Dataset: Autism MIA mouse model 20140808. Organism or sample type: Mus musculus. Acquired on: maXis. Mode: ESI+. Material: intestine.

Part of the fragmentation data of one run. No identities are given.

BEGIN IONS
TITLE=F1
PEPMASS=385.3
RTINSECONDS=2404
90.0 342
131.0 348
147.1 309
271.1 289
291.1 401
294.2 289
327.2 302
383.3 368
385.2 348
385.3 999
END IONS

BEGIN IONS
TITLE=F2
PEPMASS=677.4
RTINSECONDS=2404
141.2 333
146.1 383
227.4 333
340.4 396
629.5 320
674.5 327
675.3 390
675.5 509
677.4 999
677.6 415
END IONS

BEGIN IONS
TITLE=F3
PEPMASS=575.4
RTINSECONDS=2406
205.1 276
270.3 221
285.1 246
373.2 703
509.2 868
510.2 221
573.4 598
573.4 286
575.3 236
575.4 999
END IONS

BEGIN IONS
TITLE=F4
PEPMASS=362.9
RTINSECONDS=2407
159.0 578
184.1 277
219.2 260
227.0 999
242.2 271
248.1 306
360.3 439
361.2 277
363.2 393
363.3 762
END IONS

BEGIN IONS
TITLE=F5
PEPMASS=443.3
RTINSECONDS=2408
135.0 260
151.3 206
346.8 206
373.2 999
374.2 554
374.2 298
440.4 248
441.3 218
441.3 353
443.3 852
END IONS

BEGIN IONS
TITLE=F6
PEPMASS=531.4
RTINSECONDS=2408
127.3 310
259.1 266
308.3 335
509.7 291
512.4 291
529.4 727
529.4 500
531.3 272
531.4 999
531.4 291
END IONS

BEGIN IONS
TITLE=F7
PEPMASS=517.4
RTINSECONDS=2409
188.1 232
215.7 205
273.2 200
289.2 209
435.8 260
482.3 283
514.3 218
515.4 358
517.4 999
517.5 223
END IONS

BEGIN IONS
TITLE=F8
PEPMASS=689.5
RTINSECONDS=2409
105.1 662
184.1 903
271.0 759
486.2 638
553.3 650
685.4 867
686.5 951
687.4 903
687.5 999
689.6 987
END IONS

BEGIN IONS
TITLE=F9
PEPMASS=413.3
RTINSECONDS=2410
146.1 356
281.0 271
283.2 318
320.3 263
353.2 356
368.4 256
395.3 318
411.3 759
413.2 294
413.3 999
END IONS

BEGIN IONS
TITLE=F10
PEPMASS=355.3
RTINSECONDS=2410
184.1 301
303.3 307
312.3 327
313.3 365
331.3 320
337.1 346
338.3 301
352.5 295
353.3 468
355.3 999
END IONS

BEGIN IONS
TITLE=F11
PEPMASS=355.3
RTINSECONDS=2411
71.7 168
109.1 180
117.1 164
145.2 215
189.0 176
196.0 191
321.3 226
339.3 176
355.3 523
355.3 999
END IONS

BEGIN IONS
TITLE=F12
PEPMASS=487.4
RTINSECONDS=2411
229.5 107
317.2 121
373.2 112
417.3 112
420.3 116
449.7 100
474.1 109
485.3 100
485.4 173
487.4 999
END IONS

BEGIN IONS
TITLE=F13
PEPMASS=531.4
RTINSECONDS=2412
159.0 151
219.2 155
221.1 197
497.3 151
509.3 151
509.6 181
510.0 270
528.3 161
529.4 233
531.4 999
END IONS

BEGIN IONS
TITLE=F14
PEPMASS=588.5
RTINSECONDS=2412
167.0 313
211.1 386
317.2 320
373.2 353
403.2 373
478.2 313
572.4 333
582.4 380
586.4 320
588.5 999
END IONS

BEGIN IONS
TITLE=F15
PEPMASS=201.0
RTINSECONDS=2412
149.0 999
149.0 448
159.0 599
160.0 384
161.0 536
165.5 424
179.0 424
199.0 591
201.0 464
201.2 408
END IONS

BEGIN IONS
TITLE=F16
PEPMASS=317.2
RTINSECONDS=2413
132.8 308
200.1 285
222.1 226
278.2 290
287.3 209
315.2 285
317.1 250
317.2 999
317.2 232
317.3 226
END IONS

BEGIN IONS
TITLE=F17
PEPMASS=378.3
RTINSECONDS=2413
131.1 254
206.1 237
208.1 282
222.1 502
239.1 248
243.9 220
289.3 226
376.3 282
378.3 999
378.4 254
END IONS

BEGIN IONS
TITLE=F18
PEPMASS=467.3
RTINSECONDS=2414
137.1 262
218.4 165
327.3 185
379.3 181
403.3 181
423.3 189
431.8 222
451.2 185
456.6 181
467.3 999
END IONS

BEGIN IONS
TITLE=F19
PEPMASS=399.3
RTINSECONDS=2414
109.1 146
190.7 179
253.3 278
257.2 159
293.6 179
356.7 129
373.1 129
397.3 245
399.3 155
399.3 999
END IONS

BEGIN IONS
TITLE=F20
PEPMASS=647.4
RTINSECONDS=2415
111.1 182
262.3 238
361.3 214
373.2 448
534.3 242
644.4 301
645.4 198
645.5 206
645.6 230
647.4 999
END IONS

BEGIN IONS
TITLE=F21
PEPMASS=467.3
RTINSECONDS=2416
99.0 82
124.0 107
199.0 84
241.1 90
276.8 151
403.3 92
407.3 84
431.3 95
465.3 84
467.3 999
END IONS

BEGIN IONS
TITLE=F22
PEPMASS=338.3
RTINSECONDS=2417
107.1 247
111.1 172
114.1 199
121.1 238
135.0 232
143.1 170
153.2 166
227.2 170
321.3 375
338.3 999
END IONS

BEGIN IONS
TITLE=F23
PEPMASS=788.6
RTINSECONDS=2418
184.1 999
192.9 161
317.2 205
647.5 244
752.5 288
753.0 254
784.6 179
785.6 192
788.6 322
788.7 213
END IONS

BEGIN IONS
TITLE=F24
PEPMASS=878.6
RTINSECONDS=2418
184.1 999
184.1 258
317.2 319
566.9 272
772.7 277
810.6 370
877.0 277
878.6 441
878.7 272
878.8 413
END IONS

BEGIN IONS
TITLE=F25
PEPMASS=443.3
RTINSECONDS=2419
365.2 210
373.2 299
373.3 182
413.3 243
416.4 238
441.3 299
441.4 527
441.6 187
443.3 191
443.3 999
END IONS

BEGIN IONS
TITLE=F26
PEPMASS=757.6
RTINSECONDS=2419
76.0 99
110.0 104
147.1 106
184.1 999
185.1 235
753.5 286
753.6 143
754.5 203
755.5 103
757.6 453
END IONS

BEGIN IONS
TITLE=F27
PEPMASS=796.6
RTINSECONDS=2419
147.0 410
184.1 518
227.0 431
453.2 489
619.5 424
655.6 589
663.7 395
794.9 395
796.6 999
796.6 819
END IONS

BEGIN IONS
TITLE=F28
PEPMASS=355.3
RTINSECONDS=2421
106.9 222
135.1 213
271.1 306
296.3 209
314.3 226
331.3 377
353.2 218
355.2 289
355.3 999
355.4 222
END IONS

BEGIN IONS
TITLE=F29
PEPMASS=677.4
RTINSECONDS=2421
83.3 190
184.1 437
184.1 190
289.5 235
318.2 182
404.9 190
430.9 205
603.7 198
675.5 228
677.4 999
END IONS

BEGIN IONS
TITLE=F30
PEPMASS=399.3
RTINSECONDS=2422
129.1 205
130.0 270
151.1 216
198.0 265
299.2 292
368.4 205
397.3 248
399.2 297
399.3 999
399.5 216
END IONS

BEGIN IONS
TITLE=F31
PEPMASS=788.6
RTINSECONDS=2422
87.4 143
135.1 119
151.1 156
184.1 999
647.5 188
752.5 248
753.5 117
784.5 133
786.5 127
788.6 256
END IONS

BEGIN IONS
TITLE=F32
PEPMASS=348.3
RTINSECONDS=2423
116.6 333
235.1 340
239.1 289
247.9 429
252.7 326
262.8 444
290.3 259
333.2 363
346.2 259
348.3 999
END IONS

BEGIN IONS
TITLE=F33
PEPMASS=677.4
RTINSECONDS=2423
57.9 421
141.0 447
184.1 692
257.9 491
338.4 403
564.9 403
642.4 482
675.4 605
675.4 412
677.4 999
END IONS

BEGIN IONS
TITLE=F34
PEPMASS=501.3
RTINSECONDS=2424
159.0 234
213.5 270
227.0 586
294.9 211
364.0 215
437.4 238
467.3 206
499.3 215
501.3 229
501.3 999
END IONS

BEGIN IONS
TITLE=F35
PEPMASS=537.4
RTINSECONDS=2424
184.1 448
243.1 370
272.2 491
459.4 431
467.3 586
468.3 999
495.4 405
534.3 663
535.4 396
537.4 956
END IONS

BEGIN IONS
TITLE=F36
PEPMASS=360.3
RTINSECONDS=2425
58.5 105
105.0 118
147.9 110
159.0 199
218.7 105
226.9 228
305.2 160
345.2 115
358.4 113
360.3 999
END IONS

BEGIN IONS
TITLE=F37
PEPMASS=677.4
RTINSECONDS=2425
184.1 177
338.3 467
362.9 132
409.2 165
521.5 118
643.4 144
674.3 122
675.4 172
675.5 158
677.4 999
END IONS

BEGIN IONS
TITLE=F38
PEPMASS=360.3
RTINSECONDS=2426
84.8 110
99.7 108
159.0 135
184.1 97
186.0 97
210.5 123
227.0 175
262.1 97
357.2 110
360.3 999
END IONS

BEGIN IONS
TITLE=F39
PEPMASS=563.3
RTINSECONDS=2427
159.0 366
227.0 373
264.3 593
294.9 320
353.9 373
430.9 486
548.5 559
560.4 426
561.4 713
563.4 999
END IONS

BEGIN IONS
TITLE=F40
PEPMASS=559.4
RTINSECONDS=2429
148.8 149
218.1 160
431.9 149
433.3 169
556.3 178
557.4 233
557.5 160
557.7 143
557.9 146
559.4 999
END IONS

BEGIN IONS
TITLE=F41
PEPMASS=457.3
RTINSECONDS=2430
122.1 207
190.0 224
266.0 168
360.3 207
416.9 202
455.2 224
455.4 185
457.2 168
457.3 190
457.3 999
END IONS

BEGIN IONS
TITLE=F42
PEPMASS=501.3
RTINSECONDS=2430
199.0 268
227.0 426
341.4 252
362.9 400
485.3 263
498.3 263
498.4 263
498.5 252
499.3 326
501.3 999
END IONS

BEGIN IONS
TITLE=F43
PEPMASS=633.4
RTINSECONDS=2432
263.2 234
273.2 215
294.9 234
599.4 229
599.9 229
631.4 261
631.6 257
633.1 238
633.3 229
633.4 999
END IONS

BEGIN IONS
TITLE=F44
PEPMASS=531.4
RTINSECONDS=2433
259.2 177
263.1 237
360.3 180
369.2 177
495.8 193
509.7 277
510.0 277
529.8 201
531.3 193
531.4 999
END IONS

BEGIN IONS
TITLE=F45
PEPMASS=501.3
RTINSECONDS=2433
222.8 242
226.9 252
273.2 479
274.2 232
387.2 221
499.4 479
501.3 273
501.3 999
501.4 221
501.4 376
END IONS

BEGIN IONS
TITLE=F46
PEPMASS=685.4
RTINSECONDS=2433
186.6 224
226.1 209
244.2 243
348.1 214
348.3 447
503.4 200
518.8 243
559.3 200
683.2 219
685.4 999
END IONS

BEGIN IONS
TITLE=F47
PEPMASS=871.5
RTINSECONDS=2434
147.0 568
227.0 999
597.5 422
599.9 413
743.5 680
803.5 431
867.6 508
868.6 431
869.5 465
871.5 431
END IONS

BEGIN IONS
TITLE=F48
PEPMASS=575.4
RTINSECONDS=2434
147.0 347
477.1 305
540.4 292
572.4 299
573.4 360
573.4 366
573.4 372
573.5 292
575.3 451
575.4 999
END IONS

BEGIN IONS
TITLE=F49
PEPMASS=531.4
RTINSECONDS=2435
117.1 170
309.5 178
315.9 170
320.2 174
322.2 170
426.3 216
529.3 270
529.3 166
529.4 245
531.4 999
END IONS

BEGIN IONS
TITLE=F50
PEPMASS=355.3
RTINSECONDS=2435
109.0 208
153.8 212
168.0 227
174.1 208
252.3 275
291.3 203
328.2 246
331.3 420
353.2 241
355.3 999
END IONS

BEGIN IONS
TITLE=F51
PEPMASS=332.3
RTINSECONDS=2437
60.3 195
109.1 342
137.1 284
240.3 400
266.1 237
292.2 205
315.1 242
332.3 237
332.3 999
332.4 237
END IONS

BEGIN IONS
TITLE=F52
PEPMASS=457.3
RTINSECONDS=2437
103.7 241
122.1 178
122.1 174
360.3 474
360.4 190
381.1 161
396.2 190
453.7 169
457.3 999
457.4 174
END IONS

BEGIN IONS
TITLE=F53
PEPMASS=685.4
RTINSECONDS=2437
94.3 251
147.0 329
184.1 682
242.9 263
461.1 281
485.3 269
617.5 646
619.5 329
683.5 508
685.4 999
END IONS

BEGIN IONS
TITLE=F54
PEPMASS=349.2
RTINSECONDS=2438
145.1 101
203.1 101
256.3 103
279.1 108
318.2 139
335.1 134
347.2 108
347.2 160
347.3 101
349.2 999
END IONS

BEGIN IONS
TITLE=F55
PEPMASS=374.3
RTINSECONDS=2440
184.1 178
198.6 195
199.1 244
219.0 164
288.7 142
372.2 146
372.3 355
374.2 160
374.2 151
374.3 999
END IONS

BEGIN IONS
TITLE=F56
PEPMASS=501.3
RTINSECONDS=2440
123.1 205
211.7 196
228.0 214
319.0 196
382.1 201
467.3 236
475.4 209
484.3 253
499.3 480
501.3 999
END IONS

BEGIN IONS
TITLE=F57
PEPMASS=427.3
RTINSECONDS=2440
74.6 375
158.1 338
189.0 239
226.9 947
312.2 260
337.6 255
360.3 338
425.3 380
427.2 442
427.3 999
END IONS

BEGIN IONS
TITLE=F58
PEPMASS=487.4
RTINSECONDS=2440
172.4 251
173.1 324
183.0 251
349.2 832
446.6 251
477.9 290
485.1 285
485.3 391
487.3 279
487.4 999
END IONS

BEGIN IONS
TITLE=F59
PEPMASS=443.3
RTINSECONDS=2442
87.1 153
199.5 135
288.1 150
372.2 183
374.1 150
428.3 131
439.3 176
441.3 221
443.0 172
443.3 999
END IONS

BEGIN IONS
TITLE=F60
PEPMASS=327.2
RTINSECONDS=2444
100.1 433
144.5 409
155.1 291
186.2 370
266.2 291
325.3 535
327.0 346
327.1 401
327.2 999
327.3 346
END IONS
